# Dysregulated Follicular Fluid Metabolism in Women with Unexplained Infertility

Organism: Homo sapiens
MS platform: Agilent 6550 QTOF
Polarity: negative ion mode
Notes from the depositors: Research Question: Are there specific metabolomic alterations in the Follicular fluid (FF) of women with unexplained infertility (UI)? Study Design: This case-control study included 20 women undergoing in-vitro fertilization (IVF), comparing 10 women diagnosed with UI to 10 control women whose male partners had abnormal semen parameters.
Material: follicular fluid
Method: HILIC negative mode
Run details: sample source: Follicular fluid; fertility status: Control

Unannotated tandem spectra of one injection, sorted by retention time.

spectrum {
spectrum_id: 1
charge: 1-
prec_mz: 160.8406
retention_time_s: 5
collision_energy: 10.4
#质荷比,相对强度 [%]
118.0184,8
118.0268,23
125.8694,20
129.8657,20
160.8421,100
}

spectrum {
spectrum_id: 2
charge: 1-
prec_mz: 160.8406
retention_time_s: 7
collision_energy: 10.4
#质荷比,相对强度 [%]
105.0153,16
118.0186,19
125.8928,16
160.8407,100
}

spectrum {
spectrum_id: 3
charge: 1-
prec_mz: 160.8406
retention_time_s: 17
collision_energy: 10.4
#质荷比,相对强度 [%]
116.9092,4
116.9772,7
118.0281,24
118.0413,11
120.9330,4
124.8908,10
143.8328,12
143.8666,10
160.8412,100
}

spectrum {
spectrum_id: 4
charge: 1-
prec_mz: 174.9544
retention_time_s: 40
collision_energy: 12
#质荷比,相对强度 [%]
101.0001,18
101.0249,22
102.9621,27
108.9365,10
130.9636,100
131.9697,29
134.9462,21
134.9877,14
135.9072,17
136.0525,10
136.9272,17
146.9580,36
158.8974,14
158.9388,23
}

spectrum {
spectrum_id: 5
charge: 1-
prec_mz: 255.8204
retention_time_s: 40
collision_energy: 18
#质荷比,相对强度 [%]
101.9343,60
138.9518,76
144.8953,58
144.9833,100
146.9405,16
164.9429,64
169.0288,71
173.1041,75
175.0103,16
188.8539,87
202.8148,65
210.9456,83
213.0334,39
240.9944,35
}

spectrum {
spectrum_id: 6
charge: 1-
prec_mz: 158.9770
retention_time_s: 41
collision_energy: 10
#质荷比,相对强度 [%]
114.9678,55
114.9894,100
115.9828,33
116.0373,8
116.9652,13
116.9856,32
116.9958,20
119.0124,20
158.9779,39
}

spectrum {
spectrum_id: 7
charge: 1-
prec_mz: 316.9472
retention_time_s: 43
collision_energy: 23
#质荷比,相对强度 [%]
112.9823,100
113.9649,3
113.9905,6
114.0393,1
}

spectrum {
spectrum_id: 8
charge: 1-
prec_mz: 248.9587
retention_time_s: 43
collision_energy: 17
#质荷比,相对强度 [%]
112.9627,62
112.9845,100
113.9660,15
113.9795,7
180.9112,9
}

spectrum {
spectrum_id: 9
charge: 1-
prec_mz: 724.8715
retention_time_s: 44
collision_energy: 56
#质荷比,相对强度 [%]
112.9845,100
113.9671,1
113.9887,3
180.9708,7
181.9768,1
248.9289,1
248.9596,3
}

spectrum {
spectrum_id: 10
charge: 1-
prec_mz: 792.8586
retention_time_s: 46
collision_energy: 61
#质荷比,相对强度 [%]
112.9848,100
113.9876,2
180.9401,1
180.9726,12
181.9755,1
248.9579,4
}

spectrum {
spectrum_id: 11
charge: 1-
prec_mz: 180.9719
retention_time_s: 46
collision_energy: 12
#质荷比,相对强度 [%]
112.9857,100
122.9990,12
}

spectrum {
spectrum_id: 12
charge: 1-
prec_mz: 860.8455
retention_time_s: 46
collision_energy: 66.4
#质荷比,相对强度 [%]
112.9838,100
113.9858,4
180.9728,12
248.9576,9
}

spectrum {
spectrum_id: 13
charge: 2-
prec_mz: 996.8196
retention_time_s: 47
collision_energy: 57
#质荷比,相对强度 [%]
112.9844,100
113.9695,3
113.9852,3
180.9700,21
181.9746,2
248.9165,10
248.9587,49
316.9450,28
317.9511,3
318.9507,2
384.8738,2
384.9357,11
452.9245,8
520.9107,6
}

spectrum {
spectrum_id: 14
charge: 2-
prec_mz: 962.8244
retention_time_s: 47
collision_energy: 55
#质荷比,相对强度 [%]
112.9846,100
113.9884,3
180.9439,10
180.9726,31
248.9597,41
249.9210,2
316.9452,32
317.9520,2
384.9356,11
452.9211,6
520.8198,2
520.8419,2
520.9098,3
589.9059,2
}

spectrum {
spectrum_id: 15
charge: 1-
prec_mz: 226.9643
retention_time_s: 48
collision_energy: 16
#质荷比,相对强度 [%]
114.9633,9
114.9874,100
115.9906,61
116.9656,5
116.9849,40
158.9816,32
159.9811,23
160.9467,12
196.9976,2
}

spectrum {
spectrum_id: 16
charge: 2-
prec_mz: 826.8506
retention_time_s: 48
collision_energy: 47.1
#质荷比,相对强度 [%]
102.9536,2
112.9840,100
113.9889,3
125.2647,1
180.9684,22
181.9764,2
248.9596,49
249.9440,1
249.9639,1
250.9558,1
316.9462,22
317.9518,2
318.9502,1
384.9293,6
}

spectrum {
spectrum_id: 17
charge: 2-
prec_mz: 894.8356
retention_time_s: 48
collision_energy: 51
#质荷比,相对强度 [%]
102.9511,2
112.9842,100
113.9891,3
114.9907,2
180.9698,23
248.9591,47
249.9412,2
249.9619,3
316.9451,27
317.9500,2
384.8631,2
384.9367,11
452.9232,7
520.9080,3
}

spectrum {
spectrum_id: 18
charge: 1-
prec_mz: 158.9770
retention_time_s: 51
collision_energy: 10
#质荷比,相对强度 [%]
114.9760,14
114.9872,66
115.9736,71
115.9882,41
116.9843,100
119.0511,49
}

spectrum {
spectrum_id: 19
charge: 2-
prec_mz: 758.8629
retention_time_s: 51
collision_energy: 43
#质荷比,相对强度 [%]
112.9844,100
113.9853,4
180.9718,24
181.9459,1
248.9593,45
249.9624,2
316.9438,15
384.9284,3
}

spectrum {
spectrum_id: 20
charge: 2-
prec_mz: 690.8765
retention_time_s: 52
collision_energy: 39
#质荷比,相对强度 [%]
112.9842,100
113.9903,3
180.9692,18
248.9578,28
249.9591,1
250.9647,1
316.9459,13
317.9522,1
384.9342,2
}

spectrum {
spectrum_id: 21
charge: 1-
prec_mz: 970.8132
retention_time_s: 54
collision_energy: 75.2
#质荷比,相对强度 [%]
112.9846,100
113.9699,1
113.9871,2
114.9909,2
158.9771,2
174.9554,1
180.9685,9
248.9583,21
316.9061,2
316.9473,6
344.8975,2
384.9374,3
}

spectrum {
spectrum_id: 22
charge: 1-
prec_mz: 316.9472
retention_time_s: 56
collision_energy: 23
#质荷比,相对强度 [%]
112.9414,2
112.9848,100
113.9825,3
114.9880,3
237.0958,3
}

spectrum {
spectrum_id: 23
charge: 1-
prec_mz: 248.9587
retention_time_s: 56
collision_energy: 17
#质荷比,相对强度 [%]
112.9569,3
112.9857,100
114.9745,9
}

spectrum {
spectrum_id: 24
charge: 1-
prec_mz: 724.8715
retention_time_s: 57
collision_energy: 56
#质荷比,相对强度 [%]
112.9378,1
112.9850,100
113.9881,3
180.9711,6
237.0758,2
237.0954,1
248.9455,2
248.9597,2
}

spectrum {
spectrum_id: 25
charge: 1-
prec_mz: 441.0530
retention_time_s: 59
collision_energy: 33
#质荷比,相对强度 [%]
102.9473,2
104.9539,1
112.9848,5
237.0908,100
238.0903,9
239.0857,5
}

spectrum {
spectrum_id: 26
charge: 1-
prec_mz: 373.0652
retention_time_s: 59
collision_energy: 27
#质荷比,相对强度 [%]
102.9544,1
104.9514,1
112.9746,1
112.9855,2
170.9475,1
237.0902,100
238.0916,12
239.0450,1
239.0815,4
}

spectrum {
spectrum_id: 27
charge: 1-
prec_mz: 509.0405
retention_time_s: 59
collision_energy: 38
#质荷比,相对强度 [%]
112.9857,13
237.0901,100
238.0921,8
239.0872,2
305.0759,2
}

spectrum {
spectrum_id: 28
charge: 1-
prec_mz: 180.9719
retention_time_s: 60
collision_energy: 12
#质荷比,相对强度 [%]
112.9769,61
116.0487,100
}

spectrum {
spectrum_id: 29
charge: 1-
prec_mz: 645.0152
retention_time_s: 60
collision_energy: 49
#质荷比,相对强度 [%]
102.9567,1
112.9840,32
113.9841,2
237.0897,100
238.0940,11
239.0876,5
305.0766,4
}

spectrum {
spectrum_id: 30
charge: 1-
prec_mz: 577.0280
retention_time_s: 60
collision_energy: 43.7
#质荷比,相对强度 [%]
102.9545,1
112.9843,18
237.0902,100
238.0921,9
239.0466,2
239.0860,3
305.0773,2
}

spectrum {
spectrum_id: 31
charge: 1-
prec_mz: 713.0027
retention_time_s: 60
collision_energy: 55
#质荷比,相对强度 [%]
102.9534,1
112.9843,46
113.9797,2
180.9591,1
237.0898,100
238.0594,2
238.0943,10
239.0896,6
240.0948,1
305.0295,3
305.0792,9
306.0781,2
}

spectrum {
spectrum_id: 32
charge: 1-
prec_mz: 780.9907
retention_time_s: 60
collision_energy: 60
#质荷比,相对强度 [%]
102.9531,2
112.9844,55
113.9872,1
180.9763,2
237.0901,100
238.0916,8
239.0472,1
239.0879,5
305.0775,12
306.0794,1
307.0856,1
}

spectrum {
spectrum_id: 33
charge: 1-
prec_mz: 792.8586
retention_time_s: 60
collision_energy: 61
#质荷比,相对强度 [%]
112.9843,100
114.9896,4
130.0841,1
158.9737,1
180.9689,7
181.9694,1
184.0341,1
184.0606,3
237.0899,36
238.0754,5
259.0618,2
305.0757,2
306.0526,3
398.9883,2
}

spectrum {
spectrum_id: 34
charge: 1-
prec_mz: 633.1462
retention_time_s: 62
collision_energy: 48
#质荷比,相对强度 [%]
237.0906,100
238.0925,10
239.0867,6
}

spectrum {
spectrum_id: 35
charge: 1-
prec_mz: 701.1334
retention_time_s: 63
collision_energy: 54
#质荷比,相对强度 [%]
112.9850,1
237.0902,100
238.0928,14
239.0876,7
305.0762,1
}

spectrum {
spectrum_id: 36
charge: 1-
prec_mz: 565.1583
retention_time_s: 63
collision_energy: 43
#质荷比,相对强度 [%]
106.9804,1
237.0901,100
238.0914,7
239.0518,1
239.0875,3
}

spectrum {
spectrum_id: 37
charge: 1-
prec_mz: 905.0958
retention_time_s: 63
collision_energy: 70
#质荷比,相对强度 [%]
102.9555,1
112.9636,3
112.9855,12
131.0829,1
202.0352,1
237.0901,100
238.0570,2
238.0888,8
239.0454,2
239.0850,5
305.0792,5
}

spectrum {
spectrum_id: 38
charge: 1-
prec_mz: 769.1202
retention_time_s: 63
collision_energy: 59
#质荷比,相对强度 [%]
112.9825,1
237.0901,100
238.0430,2
238.0941,8
239.0876,6
305.0806,1
}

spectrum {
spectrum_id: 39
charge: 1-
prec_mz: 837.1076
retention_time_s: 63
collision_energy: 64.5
#质荷比,相对强度 [%]
102.9416,1
104.0183,2
112.9845,9
237.0904,100
238.0716,5
238.0947,10
239.0552,2
239.0908,4
305.0766,3
306.0808,1
497.1694,2
}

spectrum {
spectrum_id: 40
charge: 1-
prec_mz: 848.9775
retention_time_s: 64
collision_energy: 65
#质荷比,相对强度 [%]
112.9868,31
156.0197,3
164.9241,4
182.0069,4
202.0440,5
237.0473,13
237.0906,100
239.0734,10
239.0904,7
249.9622,4
262.9537,4
264.0491,6
305.0657,10
462.1217,4
}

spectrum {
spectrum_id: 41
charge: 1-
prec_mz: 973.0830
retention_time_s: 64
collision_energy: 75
#质荷比,相对强度 [%]
112.9855,9
184.0452,3
237.0899,100
238.0904,17
239.0907,4
261.0487,2
305.0774,5
307.0338,2
390.0919,2
390.1361,2
462.1068,2
497.0578,2
497.1461,4
497.1782,2
}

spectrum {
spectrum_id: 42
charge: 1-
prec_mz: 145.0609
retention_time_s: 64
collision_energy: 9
#质荷比,相对强度 [%]
101.0505,9
101.0730,13
109.0206,24
109.0416,56
127.0361,43
127.0486,56
128.0268,10
128.0446,28
128.0665,7
129.0304,8
130.0721,4
145.0585,100
}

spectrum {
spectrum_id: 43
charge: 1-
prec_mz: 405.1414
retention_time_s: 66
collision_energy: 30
#质荷比,相对强度 [%]
102.9579,1
127.0485,5
145.0599,7
146.0631,1
193.0547,1
237.0906,100
238.0927,12
239.0856,8
257.0582,1
}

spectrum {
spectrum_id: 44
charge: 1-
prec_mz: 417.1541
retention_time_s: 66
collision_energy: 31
#质荷比,相对强度 [%]
106.9780,1
237.0906,100
238.0916,9
239.0869,5
}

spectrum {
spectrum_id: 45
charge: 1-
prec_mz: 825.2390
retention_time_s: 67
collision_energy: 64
#质荷比,相对强度 [%]
145.0618,2
237.0905,100
238.0921,11
239.0880,4
}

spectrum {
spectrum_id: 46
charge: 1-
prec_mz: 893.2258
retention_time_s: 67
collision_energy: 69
#质荷比,相对强度 [%]
106.9799,2
113.0709,1
168.0245,1
177.0582,1
202.0192,1
237.0899,100
237.1340,1
238.0902,9
239.0774,3
239.0927,5
295.0225,1
498.1721,1
}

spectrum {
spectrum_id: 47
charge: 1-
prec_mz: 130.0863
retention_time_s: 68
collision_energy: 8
#质荷比,相对强度 [%]
113.0318,45
114.0038,24
114.0181,31
115.9174,20
130.0824,100
}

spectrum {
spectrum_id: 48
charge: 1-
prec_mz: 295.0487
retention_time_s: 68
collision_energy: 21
#质荷比,相对强度 [%]
106.9784,4
109.0418,1
114.0158,1
116.0529,5
116.0689,8
117.0718,1
118.0502,9
145.0608,2
163.0296,1
237.0899,100
238.0918,11
239.0869,3
}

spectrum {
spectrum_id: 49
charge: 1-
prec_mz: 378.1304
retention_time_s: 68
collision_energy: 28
#质荷比,相对强度 [%]
118.0373,6
118.0502,3
119.0536,3
127.0254,2
127.0495,3
130.9653,3
145.0480,6
145.0598,6
207.0823,2
228.0330,2
237.0901,100
238.0679,3
238.0927,11
239.0893,3
}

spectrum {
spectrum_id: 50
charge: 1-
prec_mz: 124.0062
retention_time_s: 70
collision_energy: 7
#质荷比,相对强度 [%]
106.9793,7
110.5781,2
124.0036,100
}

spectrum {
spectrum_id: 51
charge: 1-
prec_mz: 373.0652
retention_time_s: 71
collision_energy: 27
#质荷比,相对强度 [%]
102.9571,1
106.9777,2
112.9841,3
113.0710,2
140.1100,1
143.0783,2
145.0383,2
145.0615,2
180.0647,2
180.0881,3
187.0692,4
237.0900,100
238.0922,11
239.0824,5
}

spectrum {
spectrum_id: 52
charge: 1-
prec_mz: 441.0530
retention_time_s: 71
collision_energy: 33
#质荷比,相对强度 [%]
102.9484,2
123.9938,2
127.0496,1
130.0524,2
156.0581,1
180.0605,2
180.0842,3
187.0696,5
191.0435,2
237.0896,100
238.0461,2
238.0700,3
238.0920,11
239.0867,5
}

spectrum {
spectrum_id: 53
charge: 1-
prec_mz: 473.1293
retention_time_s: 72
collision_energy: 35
#质荷比,相对强度 [%]
102.9573,1
104.0363,2
112.9811,2
127.0415,2
143.0795,2
145.0608,10
146.0379,1
187.0686,3
188.0737,2
202.0513,4
237.0896,100
238.0477,2
238.0925,11
239.0978,1
}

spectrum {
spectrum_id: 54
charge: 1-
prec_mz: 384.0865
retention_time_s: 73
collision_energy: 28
#质荷比,相对强度 [%]
106.9804,3
112.9702,7
112.9848,31
113.9815,4
119.0355,5
124.0054,81
130.0489,10
152.0324,4
180.0582,2
202.0488,4
216.1001,3
221.0677,4
237.0905,100
238.0943,10
}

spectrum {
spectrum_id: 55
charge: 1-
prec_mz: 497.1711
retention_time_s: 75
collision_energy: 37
#质荷比,相对强度 [%]
102.9573,1
119.0841,1
124.0066,1
167.9032,1
187.0728,2
237.0907,100
238.0936,9
239.0894,3
295.0355,1
}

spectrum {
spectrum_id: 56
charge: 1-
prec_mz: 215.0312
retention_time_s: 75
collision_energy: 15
#质荷比,相对强度 [%]
116.0677,83
118.0300,81
125.8747,27
128.8721,67
128.9906,94
148.0309,100
148.0435,90
155.0556,61
188.0409,31
198.0893,89
}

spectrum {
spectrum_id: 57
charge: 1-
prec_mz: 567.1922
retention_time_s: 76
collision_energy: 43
#质荷比,相对强度 [%]
102.9545,12
112.9863,5
124.0021,7
130.0456,5
143.0828,13
145.0613,10
180.0853,14
187.0707,47
188.0764,6
237.0904,100
238.0957,15
239.0905,6
295.0460,5
321.0480,5
}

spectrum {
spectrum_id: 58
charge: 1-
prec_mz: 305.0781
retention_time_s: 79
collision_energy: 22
#质荷比,相对强度 [%]
102.9558,14
112.0368,5
112.9762,6
113.0721,4
145.0608,5
170.0444,4
180.0805,5
187.0468,6
187.0693,11
237.0876,100
238.0311,4
238.0889,12
239.0680,11
239.0899,14
}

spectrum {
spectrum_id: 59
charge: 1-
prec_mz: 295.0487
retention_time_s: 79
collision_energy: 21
#质荷比,相对强度 [%]
102.9555,3
106.9770,2
114.9896,2
116.0205,2
118.0511,3
158.9792,1
168.9921,1
192.0211,2
237.0895,100
238.0899,11
239.0411,1
239.0640,2
239.0894,6
261.9582,1
}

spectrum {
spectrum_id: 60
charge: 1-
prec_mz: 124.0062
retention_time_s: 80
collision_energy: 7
#质荷比,相对强度 [%]
106.9805,35
124.0078,100
}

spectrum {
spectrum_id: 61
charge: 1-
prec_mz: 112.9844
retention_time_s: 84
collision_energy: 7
#质荷比,相对强度 [%]
112.9744,100
113.1986,11
}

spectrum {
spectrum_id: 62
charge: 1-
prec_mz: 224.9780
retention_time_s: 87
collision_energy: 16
#质荷比,相对强度 [%]
123.0237,2
124.0143,45
125.0153,5
128.9511,2
130.0654,2
134.9652,2
135.8574,1
164.9328,2
167.0189,100
168.0241,8
169.0234,2
180.0019,2
198.9671,2
206.9618,2
}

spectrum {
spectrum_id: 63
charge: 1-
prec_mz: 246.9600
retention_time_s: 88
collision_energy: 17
#质荷比,相对强度 [%]
112.9862,22
114.0546,5
118.0033,5
124.0141,9
133.9969,6
136.9235,5
140.9953,6
159.0895,6
161.0059,31
166.0094,37
167.0172,9
180.0683,8
189.0014,100
246.9615,6
}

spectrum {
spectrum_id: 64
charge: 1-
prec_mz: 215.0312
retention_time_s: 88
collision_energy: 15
#质荷比,相对强度 [%]
125.8489,47
125.8606,100
126.8831,75
127.0395,62
127.8661,39
128.8728,76
137.0698,29
148.8622,37
150.8828,47
154.0849,68
170.8847,41
180.0637,37
198.0861,36
198.9068,32
}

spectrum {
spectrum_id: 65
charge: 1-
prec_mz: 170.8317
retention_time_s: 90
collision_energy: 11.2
#质荷比,相对强度 [%]
102.9711,18
109.8944,8
112.0955,2
112.9046,21
119.0156,19
130.9672,10
131.0629,7
131.0827,5
170.8298,100
}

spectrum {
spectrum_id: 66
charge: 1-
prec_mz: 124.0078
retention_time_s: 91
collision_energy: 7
#质荷比,相对强度 [%]
124.0052,100
}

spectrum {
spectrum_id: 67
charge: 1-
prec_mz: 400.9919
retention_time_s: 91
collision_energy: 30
#质荷比,相对强度 [%]
106.9852,13
124.0097,12
161.0090,8
166.0136,21
167.0204,100
188.9800,36
189.0020,83
190.0047,9
237.0956,10
237.9899,21
253.9644,38
253.9899,77
254.9630,10
254.9985,12
}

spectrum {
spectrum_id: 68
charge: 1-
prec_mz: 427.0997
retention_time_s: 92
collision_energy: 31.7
#质荷比,相对强度 [%]
110.8933,2
123.0300,3
124.0133,18
125.0103,2
132.8484,2
167.0191,100
167.9967,3
168.0219,6
169.0250,3
189.0023,5
191.8567,2
237.0888,6
246.9573,3
251.9647,2
}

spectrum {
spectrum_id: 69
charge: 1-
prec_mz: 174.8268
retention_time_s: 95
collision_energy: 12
#质荷比,相对强度 [%]
102.9607,9
119.0156,12
130.8763,4
130.9606,100
132.9713,26
141.8535,19
141.8686,55
174.8291,69
}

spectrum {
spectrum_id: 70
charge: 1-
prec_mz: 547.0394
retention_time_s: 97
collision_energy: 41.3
#质荷比,相对强度 [%]
124.0113,4
166.0107,1
167.0197,100
168.0224,10
168.8365,1
169.0242,3
236.9506,1
237.0907,1
246.9438,1
253.9919,2
259.9409,1
264.9028,1
324.9296,1
}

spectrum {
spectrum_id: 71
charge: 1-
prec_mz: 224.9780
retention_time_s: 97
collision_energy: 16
#质荷比,相对强度 [%]
114.9895,2
124.0152,47
125.0193,3
126.0085,2
135.8904,1
139.0952,2
149.0126,2
150.8698,2
151.8714,2
160.0921,2
167.0193,100
168.0227,6
206.8276,1
210.8653,1
}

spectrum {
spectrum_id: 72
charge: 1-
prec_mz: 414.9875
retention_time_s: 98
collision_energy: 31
#质荷比,相对强度 [%]
123.9899,1
124.0143,10
167.0196,100
168.0203,8
169.0251,1
188.9972,2
212.9315,1
234.9442,1
237.0795,1
237.0906,2
243.8137,2
253.9919,1
323.9205,1
330.9138,1
}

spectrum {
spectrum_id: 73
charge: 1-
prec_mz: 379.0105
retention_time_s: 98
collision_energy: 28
#质荷比,相对强度 [%]
124.0136,19
131.9696,4
166.0116,6
167.0183,100
168.0209,7
172.9940,3
185.8801,4
188.9970,10
219.9035,5
250.9733,5
253.9731,5
253.9899,12
264.9113,6
266.9044,7
}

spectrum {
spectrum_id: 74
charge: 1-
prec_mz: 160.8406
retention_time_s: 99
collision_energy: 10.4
#质荷比,相对强度 [%]
127.8618,27
131.0350,25
134.0535,31
142.8781,30
143.8537,42
143.8913,75
144.8747,10
160.8371,100
}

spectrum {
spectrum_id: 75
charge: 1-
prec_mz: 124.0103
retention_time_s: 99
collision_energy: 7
#质荷比,相对强度 [%]
124.0048,100
}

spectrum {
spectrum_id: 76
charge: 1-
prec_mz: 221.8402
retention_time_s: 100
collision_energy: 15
#质荷比,相对强度 [%]
121.0260,8
124.0126,56
142.8581,4
166.8635,9
167.0182,100
168.0239,4
168.8642,21
183.8626,6
185.8691,5
203.8031,21
203.8324,42
205.8244,12
206.8232,5
221.8399,14
}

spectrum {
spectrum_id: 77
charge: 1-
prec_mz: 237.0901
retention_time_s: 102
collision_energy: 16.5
#质荷比,相对强度 [%]
106.9715,6
106.9935,3
107.9850,2
108.9839,2
120.0121,1
150.9114,1
166.8580,3
170.8940,8
183.8693,2
194.0705,4
207.0653,2
207.0837,1
211.0160,3
237.0905,100
}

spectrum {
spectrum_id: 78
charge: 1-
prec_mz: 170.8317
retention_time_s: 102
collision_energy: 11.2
#质荷比,相对强度 [%]
104.0287,5
114.0168,11
119.0059,16
130.9635,39
131.0110,2
131.0665,24
131.0775,32
134.8570,8
135.0759,5
136.8624,20
136.9302,7
138.8570,13
170.8316,100
}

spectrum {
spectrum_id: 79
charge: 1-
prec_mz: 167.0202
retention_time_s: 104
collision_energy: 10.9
#质荷比,相对强度 [%]
100.0393,42
112.0001,13
120.0053,5
122.9202,5
124.0111,100
132.8458,9
150.8912,14
167.0214,61
}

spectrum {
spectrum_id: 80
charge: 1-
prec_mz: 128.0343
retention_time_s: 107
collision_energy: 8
#质荷比,相对强度 [%]
127.3150,4
128.0347,100
}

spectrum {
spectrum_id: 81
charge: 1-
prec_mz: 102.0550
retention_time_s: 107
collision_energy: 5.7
#质荷比,相对强度 [%]
102.0542,100
}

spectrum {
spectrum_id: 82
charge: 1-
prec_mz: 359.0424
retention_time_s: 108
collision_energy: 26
#质荷比,相对强度 [%]
100.0381,11
102.0543,2
103.0331,2
107.0370,2
122.0186,2
124.0321,6
149.9950,2
167.0126,2
168.0263,100
169.0230,5
237.0917,4
239.0730,2
341.0238,2
359.0418,9
}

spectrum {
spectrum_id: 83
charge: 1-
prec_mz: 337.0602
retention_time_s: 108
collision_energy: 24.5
#质荷比,相对强度 [%]
100.0401,2
102.0515,34
128.0308,30
129.0342,2
146.0452,100
147.0451,13
168.0077,8
168.0271,10
169.0277,3
199.9557,2
277.0400,3
302.0162,3
320.0362,3
320.9949,4
}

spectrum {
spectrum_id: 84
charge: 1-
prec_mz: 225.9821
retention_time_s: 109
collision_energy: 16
#质荷比,相对强度 [%]
100.0379,23
100.8963,6
102.0565,4
120.9343,3
124.0123,4
124.0378,10
126.0037,4
126.0182,15
168.0266,100
168.0566,5
169.0028,3
169.0313,7
191.9428,3
225.9849,3
}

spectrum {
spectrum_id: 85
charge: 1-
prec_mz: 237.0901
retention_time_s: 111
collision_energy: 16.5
#质荷比,相对强度 [%]
106.9649,6
106.9790,7
107.9804,3
120.0053,2
163.0162,3
170.8921,2
175.8961,2
175.9423,3
191.0074,3
193.0530,4
195.9490,2
207.0636,2
219.9288,5
237.0882,100
}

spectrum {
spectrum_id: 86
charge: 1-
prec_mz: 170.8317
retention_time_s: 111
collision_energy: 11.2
#质荷比,相对强度 [%]
103.0407,37
104.9434,22
114.0169,17
122.9994,48
128.8715,31
130.9677,16
131.0629,20
131.0837,34
134.8448,20
136.8422,16
136.8701,22
137.9342,11
154.0470,15
170.8330,100
}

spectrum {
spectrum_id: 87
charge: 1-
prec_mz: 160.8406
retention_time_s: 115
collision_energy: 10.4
#质荷比,相对强度 [%]
100.9431,13
103.0381,32
103.0572,5
116.9745,20
117.9914,14
118.0125,15
118.0287,44
118.9701,33
120.9417,9
132.9996,20
143.8413,45
143.8563,31
145.8885,39
160.8394,100
}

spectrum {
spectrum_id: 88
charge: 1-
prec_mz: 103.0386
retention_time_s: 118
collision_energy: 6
#质荷比,相对强度 [%]
103.0398,100
103.3408,17
}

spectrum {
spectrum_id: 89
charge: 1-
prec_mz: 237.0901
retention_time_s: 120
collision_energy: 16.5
#质荷比,相对强度 [%]
103.0246,6
103.0404,13
110.9192,5
118.0299,5
123.9011,5
147.9359,5
148.9471,4
151.9238,5
158.9327,5
192.9282,9
193.0402,4
200.9077,8
207.0385,4
237.0874,100
}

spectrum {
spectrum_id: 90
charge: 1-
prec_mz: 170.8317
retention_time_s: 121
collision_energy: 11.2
#质荷比,相对强度 [%]
103.0368,100
108.9685,5
112.9079,4
115.0632,10
126.9067,2
127.8499,4
131.0786,12
134.8574,11
136.8618,10
142.9946,3
170.8345,24
}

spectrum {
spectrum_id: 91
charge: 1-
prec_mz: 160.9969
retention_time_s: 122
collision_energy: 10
#质荷比,相对强度 [%]
100.9582,43
103.0372,100
107.8454,8
116.9656,14
118.0306,23
118.9472,4
119.0099,6
143.8620,18
147.0663,6
}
